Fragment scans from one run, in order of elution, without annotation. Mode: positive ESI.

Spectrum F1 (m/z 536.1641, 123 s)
232.9272:45 250.9383:31 299.0615:57 394.8593:49 466.8235:52 467.8021:100 472.8046:34 477.7914:41 485.8136:70 495.7941:78

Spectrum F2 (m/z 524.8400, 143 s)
90.9771:29 428.8531:100 436.8136:27 445.8134:52 446.8675:52 447.8174:27 450.8178:39 454.8180:34 482.8131:29 496.8186:33

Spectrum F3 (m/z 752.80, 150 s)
90.9767:35 220.9344:22 282.9031:7 288.9207:78 289.9256:5 350.8912:100 418.8779:31 430.8747:5 480.8492:48 548.8338:6

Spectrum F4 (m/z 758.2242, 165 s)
344.0861:36 353.0908:47 425.1125:64 434.1170:56 515.1423:42 596.1687:77 596.6680:40 677.1956:100 677.6949:64 678.1947:34

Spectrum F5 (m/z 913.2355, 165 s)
90.9770:6 92.0398:10 107.9667:4 411.9277:3 423.0805:19 441.0921:15 585.1320:100 586.1353:31

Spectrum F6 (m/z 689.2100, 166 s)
90.9768:5 220.9342:4 288.9217:21 350.8911:14 418.8779:14 527.1573:100 528.1600:23 598.7476:5 626.7421:10 689.2122:34

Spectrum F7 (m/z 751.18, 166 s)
92.0397:16 279.0380:15 288.9223:22 345.0489:9 350.8910:29 363.0578:10 418.8784:15 423.0787:94 441.0904:100 480.8490:26

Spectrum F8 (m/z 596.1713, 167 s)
344.0845:22 353.0906:66 425.1099:15 434.1170:100 510.7859:16 512.7822:17 515.1443:85 528.7883:23 545.7756:16 555.7635:17

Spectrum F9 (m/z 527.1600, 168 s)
365.1048:32 368.8855:10 410.8409:11 428.8522:100 436.8132:6 446.8627:69 451.8681:7 462.8096:6 464.8735:8 527.1569:24

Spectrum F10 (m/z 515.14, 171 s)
232.9273:72 250.9380:69 353.0897:82 362.8855:86 380.8953:59 416.8451:75 428.8477:100 444.8391:57 446.8611:68 450.8345:77

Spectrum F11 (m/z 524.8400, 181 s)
428.8521:100 441.8223:26 445.8164:31 446.8622:34 450.8144:28 452.8302:23 454.8233:37 462.8148:35 477.8046:20 496.8138:22

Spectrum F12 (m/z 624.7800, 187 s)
350.8914:33 418.8759:33 488.8176:60 506.8294:70 532.7879:31 536.7746:37 550.7734:100 551.7774:35 560.7666:34 578.7601:29

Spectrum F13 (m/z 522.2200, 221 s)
90.9771:23 220.9342:14 282.9039:34 300.9147:19 350.8928:18 438.8428:21 452.8357:17 463.1773:100 464.1828:19 522.2137:67

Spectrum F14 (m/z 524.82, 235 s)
428.8527:100 429.8507:26 445.8159:38 446.8653:41 452.8280:30 454.8264:36 459.8163:29 462.8110:34 478.8081:30 496.8196:27

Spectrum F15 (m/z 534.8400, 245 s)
167.0549:39 232.9272:50 250.9375:62 299.0599:100 362.8846:80 380.8943:72 428.8442:53 466.8147:59 506.8173:63 516.8251:63

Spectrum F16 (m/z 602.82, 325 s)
90.9771:14 428.8525:100 446.8635:49 488.8038:28 506.8287:13 510.7874:12 512.7849:12 526.7792:11 527.7839:11 528.7889:39

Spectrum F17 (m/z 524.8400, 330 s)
428.8514:100 436.8135:35 441.8208:26 445.8127:49 446.8665:39 450.8170:30 454.8205:48 457.8123:32 462.8167:29 468.8114:30

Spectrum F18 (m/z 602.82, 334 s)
90.9769:15 362.8887:12 428.8525:100 446.8633:44 488.8066:26 510.7827:15 514.7924:12 528.7921:28 536.7671:12 546.7996:12

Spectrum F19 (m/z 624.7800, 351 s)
288.9210:46 350.8910:35 418.8791:38 488.8185:46 506.8302:91 532.7801:45 534.7841:41 550.7742:100 551.7794:36 560.7612:34

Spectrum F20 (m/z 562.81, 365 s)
288.9212:42 471.8186:45 488.8022:100 490.8007:24 498.7945:37 499.7911:23 500.8018:34 516.7981:31 520.8238:22 534.8115:26

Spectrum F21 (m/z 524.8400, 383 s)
428.8515:100 432.8184:27 436.8159:28 445.8142:64 446.8637:50 450.8144:29 454.8271:29 457.8120:35 478.8023:27 496.8216:27

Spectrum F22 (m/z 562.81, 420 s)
288.9214:50 404.8534:27 471.8154:48 476.8027:24 488.8034:100 489.8199:26 498.7912:42 500.8016:29 506.8141:21 516.7949:25

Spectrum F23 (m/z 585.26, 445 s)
134.0809:45 296.1329:100 362.8837:16 452.8240:44 454.8286:28 492.8076:20 500.2305:52 511.8093:19 522.7889:41 568.8250:16

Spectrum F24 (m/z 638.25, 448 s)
156.0511:9 210.0622:7 236.0770:2 254.0876:68 255.0906:7 272.0981:100 273.1005:13 288.9207:2 350.8911:5 494.8196:8

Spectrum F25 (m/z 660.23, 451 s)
78.9263:4 86.0818:4 90.9770:6 92.0473:7 120.8381:4 178.1776:4 240.1205:4 304.9421:4 617.2238:21 660.2302:100

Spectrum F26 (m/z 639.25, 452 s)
92.0472:2 156.0512:10 210.0612:7 254.0874:72 255.0894:7 272.0979:100 273.1005:14 288.9211:4 350.8919:4 548.7703:8

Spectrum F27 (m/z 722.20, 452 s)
556.1545:100 557.1591:33 612.7346:18 615.1830:36 628.7363:19 629.7331:18 630.7432:25 640.7217:16 658.7194:34 659.7189:18

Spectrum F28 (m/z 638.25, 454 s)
156.0508:14 254.0876:67 255.0899:6 272.0980:100 273.1006:6 288.9197:11 350.8911:17 476.8072:6 494.8158:22 564.7828:6

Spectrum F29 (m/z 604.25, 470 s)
220.0822:13 238.0927:100 239.0959:12 240.1086:13 428.8505:3 488.8021:4

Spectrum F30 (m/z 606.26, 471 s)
220.0822:12 238.0928:100 239.0959:21 240.1084:93 350.8905:11 496.7860:27 514.7952:14 524.7826:20 548.7909:12 566.7958:29

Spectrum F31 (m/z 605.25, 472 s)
92.0389:4 220.0822:14 238.0928:100 239.0963:9 240.1084:40 350.8919:4 488.8047:9 496.7889:23 514.7912:10 524.7817:12

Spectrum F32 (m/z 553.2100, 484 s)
90.9769:29 220.9340:37 288.9211:57 350.8912:100 416.8454:18 426.8257:17 444.8413:34 462.8079:22 506.8169:27 553.2076:69

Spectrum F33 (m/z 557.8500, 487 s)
232.9271:56 250.9382:52 344.8740:30 362.8853:100 380.8956:79 464.8187:25 466.8143:23 498.8153:28 516.8247:88 517.8274:25

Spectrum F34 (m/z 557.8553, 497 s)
232.9270:58 250.9375:38 344.8739:20 362.8842:100 380.8953:80 464.8175:28 466.8223:25 498.8117:21 516.8246:74 517.8222:16

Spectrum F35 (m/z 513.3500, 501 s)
398.8338:58 416.8444:89 417.8404:19 426.8289:64 444.8396:100 445.8430:19 450.8350:43 462.8504:23 468.8495:22 513.3524:49

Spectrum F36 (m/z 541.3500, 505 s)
123.1167:6 130.0861:100 131.0895:5 212.1637:6 452.8219:5 466.8207:12 468.8173:3 484.8284:3 495.3444:6 541.3466:32

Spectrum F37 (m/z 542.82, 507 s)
73.0289:3 123.1168:7 130.0861:100 131.0896:7 156.1016:3 212.1636:5 466.8187:6 468.8160:2 495.3411:4 541.1185:4

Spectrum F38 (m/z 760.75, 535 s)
418.8758:8 590.7661:9 618.7537:7 622.7279:10 640.7419:100 641.7478:19 650.7206:9 666.7320:11 668.7256:10 670.7150:7

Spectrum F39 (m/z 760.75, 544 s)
288.9210:7 590.7625:9 622.7282:12 640.7429:100 641.7441:22 648.7318:7 666.7324:8 668.7308:15 669.7281:7 686.7326:7

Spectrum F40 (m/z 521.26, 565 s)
90.9770:57 220.9339:31 282.9043:100 300.9146:48 350.8919:54 404.8504:13 452.8273:17 456.7931:17 474.8033:17 521.2556:73

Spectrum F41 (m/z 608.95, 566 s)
92.0465:15 355.0692:36 428.8530:85 429.8517:11 446.8628:75 447.8629:10 488.8033:100 506.8095:10 516.7962:24 534.8028:23

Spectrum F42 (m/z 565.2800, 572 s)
350.8918:20 428.8515:49 446.8622:63 447.8642:13 468.8237:17 471.8191:14 478.8061:16 496.8209:57 500.8009:21 565.2809:100

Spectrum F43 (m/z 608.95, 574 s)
355.0691:21 428.8517:100 429.8510:17 446.8622:88 464.8724:16 488.8014:67 494.9537:16 506.8074:13 516.7977:15 534.8030:16

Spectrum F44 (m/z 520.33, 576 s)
90.9770:28 133.0858:20 220.9339:24 282.9041:73 300.9147:46 350.8914:100 412.8611:32 430.8762:21 452.8273:24 474.8048:25

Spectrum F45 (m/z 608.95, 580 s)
355.0685:14 410.8423:13 428.8514:100 429.8503:21 446.8623:84 447.8617:19 464.8764:16 488.8037:35 494.9550:15 506.8118:13

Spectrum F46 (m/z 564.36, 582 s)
89.0600:42 133.0857:40 331.0000:39 349.0118:48 350.8914:34 404.8523:34 428.8504:100 446.8641:71 468.8198:53 496.8181:90

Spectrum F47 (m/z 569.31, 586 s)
426.8324:14 454.8287:19 460.8080:9 476.8083:15 488.8069:7 494.8204:60 495.8244:12 496.8195:10 506.8196:22 569.3127:100

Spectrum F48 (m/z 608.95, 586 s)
133.0859:20 428.8523:100 429.8512:20 446.8627:83 447.8640:21 451.8689:15 464.8739:18 488.8018:42 494.9561:22 516.7959:17

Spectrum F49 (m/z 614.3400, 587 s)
426.8372:4 454.8297:8 472.8259:4 476.8088:5 494.8227:24 508.7792:4 522.7965:3 528.7857:8 566.7827:4 614.3417:100

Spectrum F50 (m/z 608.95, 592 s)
282.9041:20 355.0689:29 428.8526:98 429.8509:21 446.8634:84 447.8649:20 464.8721:20 488.8026:100 516.7954:20 534.8068:20

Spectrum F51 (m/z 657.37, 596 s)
84.8678:5 90.9769:9 104.9748:6 350.8889:7 392.0895:7 475.3912:7 546.7675:8 564.7758:11 657.3658:100

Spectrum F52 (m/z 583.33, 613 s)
362.8842:20 380.8953:14 402.8445:12 452.8279:33 466.8214:100 467.8204:19 468.8178:24 484.8306:20 492.8163:8 583.3275:73

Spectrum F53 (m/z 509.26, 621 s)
288.9210:9 397.8316:11 406.8397:10 407.8374:8 411.8331:7 416.8466:8 420.8400:7 428.8430:7 446.8520:5 509.2554:100

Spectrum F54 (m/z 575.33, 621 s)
89.0600:29 133.0856:25 362.8847:40 380.8958:23 392.8554:25 414.8380:13 488.8090:25 506.8170:100 507.8196:28 512.7882:16

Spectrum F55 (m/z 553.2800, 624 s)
220.9339:17 288.9208:24 350.8916:36 398.8322:14 416.8443:22 426.8288:18 444.8398:31 452.8082:13 462.8047:13 553.2816:100

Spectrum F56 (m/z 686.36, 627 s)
90.9769:1 288.9207:3 350.8917:5 362.8854:2 480.8453:1 686.3630:100

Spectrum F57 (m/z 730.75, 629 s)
215.8156:55 435.3424:53 436.3239:52 450.9449:66 469.2130:61 545.5369:56 592.7316:100 624.0377:50 689.5977:56 727.7242:58

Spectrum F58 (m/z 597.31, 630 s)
362.8843:5 380.8923:5 474.8349:5 483.8122:13 510.7805:7 511.7958:5 528.7910:13 534.7734:12 546.8021:10 597.3076:100

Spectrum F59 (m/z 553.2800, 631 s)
220.9335:37 288.9213:60 350.8911:89 398.8335:29 416.8448:38 426.8283:42 444.8409:74 452.8083:28 462.8047:26 553.2862:100

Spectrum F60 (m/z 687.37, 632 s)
92.0457:8 222.7707:3 278.1106:3 288.9232:4 362.8866:3 474.8368:5 492.8459:5 575.7455:3 685.3599:100 687.3654:20

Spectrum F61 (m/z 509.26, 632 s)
288.9208:20 397.8347:17 406.8409:14 407.8369:15 411.8313:12 416.8425:15 417.8400:12 420.8401:12 428.8472:13 509.2529:100

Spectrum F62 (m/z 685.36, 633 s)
92.0397:3 220.9340:7 288.9217:8 350.8920:15 359.0284:3 362.8855:3 474.8337:5 480.8498:8 492.8393:3 685.3599:100

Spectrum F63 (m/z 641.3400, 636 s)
92.0463:12 350.8894:11 414.8363:4 480.7922:5 508.7834:17 526.7910:18 532.7860:4 548.7637:25 550.7713:13 641.3346:100

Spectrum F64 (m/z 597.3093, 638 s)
362.8848:9 380.8943:9 474.8340:12 483.8115:27 501.8232:9 510.7818:12 528.7919:22 534.7748:22 546.8019:16 597.3072:100

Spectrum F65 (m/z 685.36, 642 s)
90.9769:9 220.9339:25 288.9214:35 350.8912:61 359.0262:9 362.8835:8 474.8314:13 480.8499:25 492.8448:9 685.3635:100

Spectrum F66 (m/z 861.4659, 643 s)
92.0465:12 183.8873:5 613.8503:5 756.5129:5 861.4645:100

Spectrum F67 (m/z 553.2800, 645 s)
90.9768:30 220.9339:38 288.9211:73 350.8914:100 398.8332:41 416.8441:71 426.8287:63 444.8394:89 506.8166:31 553.2791:78

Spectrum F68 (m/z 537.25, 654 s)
90.9769:8 107.9668:12 282.9034:25 299.0598:19 300.9150:12 421.8410:10 428.8455:13 450.8232:10 466.8214:22 537.2505:100

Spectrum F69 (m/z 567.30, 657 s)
90.9769:13 350.8908:18 426.8343:25 428.8515:23 454.8293:38 468.8278:8 476.8074:16 494.8202:85 496.8186:31 567.2979:100

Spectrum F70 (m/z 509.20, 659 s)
288.9203:16 397.8324:14 406.8412:15 407.8375:9 411.8346:12 416.8419:9 417.8428:7 420.8349:14 428.8433:13 509.1971:100

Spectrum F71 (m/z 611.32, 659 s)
90.9773:4 92.0399:8 299.0610:6 355.0695:26 356.0687:6 357.0658:4 489.8102:4 490.8028:5 566.7816:15 611.3223:100

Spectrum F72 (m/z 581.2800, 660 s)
448.8092:7 466.8211:100 467.8213:13 484.8328:20 488.7991:5 494.8157:13 500.8045:5 512.8096:4 517.7888:5 581.2764:79

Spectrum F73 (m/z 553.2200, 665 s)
90.9770:27 220.9339:43 288.9207:50 350.8913:100 398.8333:39 416.8436:58 426.8278:43 444.8391:80 452.8104:26 553.2123:85

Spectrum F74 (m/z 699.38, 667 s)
391.1163:7 502.1924:8 541.5311:7 556.7907:41 574.8058:9 578.7731:14 606.7674:22 608.7463:7 676.1000:7 699.3754:100

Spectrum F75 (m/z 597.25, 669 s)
232.9281:16 362.8846:83 380.8962:53 464.8134:14 483.8106:100 510.7864:23 513.2766:13 528.7952:34 534.7724:23 546.8014:20

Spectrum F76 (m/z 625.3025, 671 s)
288.9207:1 625.3024:100

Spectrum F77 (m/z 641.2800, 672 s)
460.8400:20 474.8297:19 508.7820:79 526.7920:100 527.7944:24 531.7867:20 536.7770:30 548.7698:99 549.7676:30 550.7693:43

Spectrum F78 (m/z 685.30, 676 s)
220.9335:28 288.9207:83 350.8914:100 418.8777:30 474.8309:65 480.8478:84 492.8421:47 528.7900:30 575.7501:37 612.7537:26

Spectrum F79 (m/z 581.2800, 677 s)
282.9038:1 448.8120:1 466.8208:21 467.8152:2 484.8302:4 488.7990:1 494.8143:1 512.8043:1 518.7860:1 581.2761:100

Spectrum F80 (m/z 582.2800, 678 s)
282.9044:8 300.9160:5 362.8859:12 380.8961:7 466.8208:85 467.8236:15 468.8185:13 484.8312:18 512.8058:4 582.2796:100

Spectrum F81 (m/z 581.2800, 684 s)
282.9036:1 438.8267:1 448.8116:1 466.8206:37 467.8195:6 484.8322:7 494.8151:1 495.7988:1 513.8069:1 581.2758:100

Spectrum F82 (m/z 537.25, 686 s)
90.9770:3 107.9670:3 282.9041:9 299.0613:6 300.9151:4 421.8390:4 428.8477:4 450.8216:3 466.8224:11 537.2496:100

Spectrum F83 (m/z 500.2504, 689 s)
232.9273:11 250.9374:8 390.8535:10 404.8509:10 426.8332:15 430.8339:6 454.8269:26 455.8244:5 472.8390:6 500.2495:100

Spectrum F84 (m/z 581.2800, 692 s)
92.0459:3 438.8239:4 448.8126:4 466.8209:51 467.8202:6 484.8324:10 494.8173:4 495.8158:2 513.8131:2 581.2766:100

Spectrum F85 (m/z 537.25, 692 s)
90.9770:4 107.9669:5 282.9042:12 299.0602:8 300.9145:7 421.8388:5 428.8445:5 450.8266:4 466.8214:9 537.2501:100

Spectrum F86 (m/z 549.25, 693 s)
90.9770:84 195.0023:41 220.9341:60 282.9033:71 300.9150:36 350.8912:80 475.2121:100 476.2152:22 480.8388:23 493.2206:23

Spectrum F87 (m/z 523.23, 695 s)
90.9770:61 220.9339:36 282.9041:100 300.9146:61 323.9326:21 350.8926:52 353.3036:19 392.8565:18 412.8586:14 452.8307:18

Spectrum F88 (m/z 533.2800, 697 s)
195.0025:100 339.2889:23 380.8948:13 402.8483:15 419.8342:12 428.8403:25 446.8497:14 452.8228:38 506.8168:30 533.2844:37

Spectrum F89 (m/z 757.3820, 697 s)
66.0258:6 68.0577:7 152.0584:7 171.1197:7 236.7433:6 288.9220:17 418.8774:10 497.3181:7 619.5518:8 757.3817:100

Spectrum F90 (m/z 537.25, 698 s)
90.9772:5 107.9673:5 167.0553:4 282.9045:15 299.0612:8 300.9151:8 421.8427:6 428.8455:6 466.8216:11 537.2502:100

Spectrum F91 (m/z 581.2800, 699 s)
92.0392:2 438.8252:5 452.8250:2 466.8211:57 467.8225:8 484.8323:10 488.8025:4 494.8142:5 507.8460:2 581.2762:100

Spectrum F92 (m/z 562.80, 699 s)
90.9770:24 288.9207:47 404.8494:50 449.1969:53 452.8199:38 467.2052:33 471.8156:45 488.8023:58 489.2271:41 523.2328:100

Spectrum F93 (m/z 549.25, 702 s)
90.9771:49 195.0026:61 220.9336:38 282.9034:45 300.9145:32 350.8907:79 456.8218:22 475.2113:100 493.2207:28 549.2496:24

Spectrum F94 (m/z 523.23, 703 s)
90.9770:74 220.9340:36 282.9041:100 300.9147:54 323.9301:17 350.8918:52 353.3044:30 412.8639:13 419.8318:13 452.8232:15

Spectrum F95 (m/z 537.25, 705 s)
107.9672:6 220.9340:4 282.9048:13 299.0612:9 300.9153:6 394.8598:4 421.8391:7 450.8228:6 466.8217:12 537.2506:100

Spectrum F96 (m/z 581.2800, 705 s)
448.8079:5 466.8213:69 467.8224:9 484.8319:13 487.8017:4 488.7954:4 492.8134:3 494.8166:8 512.8042:4 581.2765:100

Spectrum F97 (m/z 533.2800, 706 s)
73.0290:17 176.9928:8 195.0024:100 339.2883:23 340.2916:8 402.8465:14 428.8410:19 452.8220:15 506.8156:15 533.2852:18

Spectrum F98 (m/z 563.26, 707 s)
404.8492:52 449.1955:41 452.8236:21 467.2051:45 471.8162:40 472.8096:21 488.8066:39 489.2281:32 500.7976:30 523.2333:100

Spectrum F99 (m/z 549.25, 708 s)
90.9771:52 195.0027:61 220.9338:40 282.9049:41 300.9137:21 350.8922:54 475.2115:100 476.2193:29 493.2255:32 549.2484:26

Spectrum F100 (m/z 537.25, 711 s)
90.9770:6 107.9667:6 282.9039:13 299.0616:9 300.9149:7 421.8448:7 428.8450:6 450.8258:6 466.8227:12 537.2503:100

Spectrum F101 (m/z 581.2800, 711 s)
448.8080:6 466.8209:81 467.8212:11 484.8326:15 488.7998:4 494.8150:8 500.8032:4 512.8109:4 513.8045:4 581.2762:100

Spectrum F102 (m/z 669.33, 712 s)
68.8923:3 92.0397:9 204.7847:4 282.9039:4 296.7253:4 350.8924:4 556.4542:4 558.7587:5 576.7676:18 669.3277:100

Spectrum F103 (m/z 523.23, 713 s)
90.9770:51 92.0463:9 220.9341:26 282.9044:100 300.9146:59 323.9302:15 350.8916:47 353.3066:18 370.8739:11 392.8551:6

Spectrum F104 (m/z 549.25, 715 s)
90.9770:43 195.0026:58 220.9337:31 282.9058:30 300.9143:23 350.8918:54 475.2122:100 476.2137:26 493.2219:34 549.2484:26

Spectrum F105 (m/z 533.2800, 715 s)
73.0287:14 176.9919:10 195.0025:100 250.9380:10 339.2888:25 402.8471:13 428.8391:14 452.8209:17 506.8156:10 533.2845:18

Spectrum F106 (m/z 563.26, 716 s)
404.8488:53 449.1962:41 467.2047:32 471.8144:35 488.8045:40 489.2283:48 489.8157:23 500.7992:37 507.2364:25 523.2322:100

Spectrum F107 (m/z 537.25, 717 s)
90.9771:7 107.9672:8 282.9045:14 299.0611:6 300.9145:11 323.9311:5 421.8412:6 428.8404:5 466.8217:13 537.2502:100

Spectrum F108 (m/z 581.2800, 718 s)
87.0450:2 107.9667:2 438.8264:3 448.8078:6 466.8214:73 467.8228:9 468.8198:2 484.8300:14 494.8095:3 581.2763:100

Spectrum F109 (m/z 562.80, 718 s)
288.9206:38 404.8508:50 449.1940:40 452.8206:25 467.2054:50 471.8203:44 488.8027:33 489.2279:37 507.2364:29 523.2325:100

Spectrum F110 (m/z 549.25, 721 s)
90.9771:40 195.0027:51 220.9342:42 282.9045:43 300.9155:22 350.8905:51 475.2118:100 476.2178:25 493.2238:33 549.2458:29

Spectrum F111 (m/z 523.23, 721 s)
87.0447:16 90.9770:79 220.9341:31 282.9041:100 300.9151:68 323.9316:18 350.8911:70 353.3039:36 370.8747:14 392.8582:14

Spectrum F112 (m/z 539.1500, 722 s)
90.9770:28 219.0542:17 282.9037:45 300.9152:25 362.8844:19 385.0827:15 452.8268:18 466.8205:36 466.9450:15 537.2503:100

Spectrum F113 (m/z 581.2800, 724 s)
448.8096:5 466.8210:85 467.8214:11 484.8323:16 487.7997:5 488.8024:4 494.8130:10 512.8093:4 535.2344:4 581.2761:100

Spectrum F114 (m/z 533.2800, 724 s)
73.0291:8 176.9926:11 195.0025:100 232.9274:9 339.2891:27 402.8471:10 428.8394:11 452.8210:10 506.8160:11 533.2846:19

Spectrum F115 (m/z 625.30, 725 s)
474.8307:6 492.8416:5 505.7926:5 514.8002:4 534.7837:4 550.7725:11 551.7853:6 560.7647:5 562.7754:11 625.3024:100

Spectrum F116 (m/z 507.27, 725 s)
176.9917:32 195.0025:100 313.2724:35 342.8787:23 370.8763:40 392.8585:64 414.8384:23 415.2200:19 416.8466:23 507.2669:52

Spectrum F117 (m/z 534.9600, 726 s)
176.9924:16 195.0025:100 232.9276:10 250.9379:11 299.0609:11 339.2875:22 452.8239:12 466.8207:45 506.8161:9 533.2858:14

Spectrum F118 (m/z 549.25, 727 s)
90.9770:37 195.0024:62 220.9337:32 282.9046:31 350.8904:41 412.8638:22 475.2119:100 476.2170:27 493.2217:29 549.2502:23

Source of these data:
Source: Nostoc punctiforme
Acquired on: Q Exactive
Study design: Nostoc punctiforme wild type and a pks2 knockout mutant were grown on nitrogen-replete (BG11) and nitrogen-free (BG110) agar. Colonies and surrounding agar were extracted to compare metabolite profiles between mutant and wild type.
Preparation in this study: Colonies and surrounding agar extracted; analysed by UPLC-MS on a Q Exactive.
Sample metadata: extract: colony and surrounding agar; genotype: pks2 knockout; strain: ATCC 29133 (PCC 73102)
Study: Nostoc punctiforme ATCC 29133
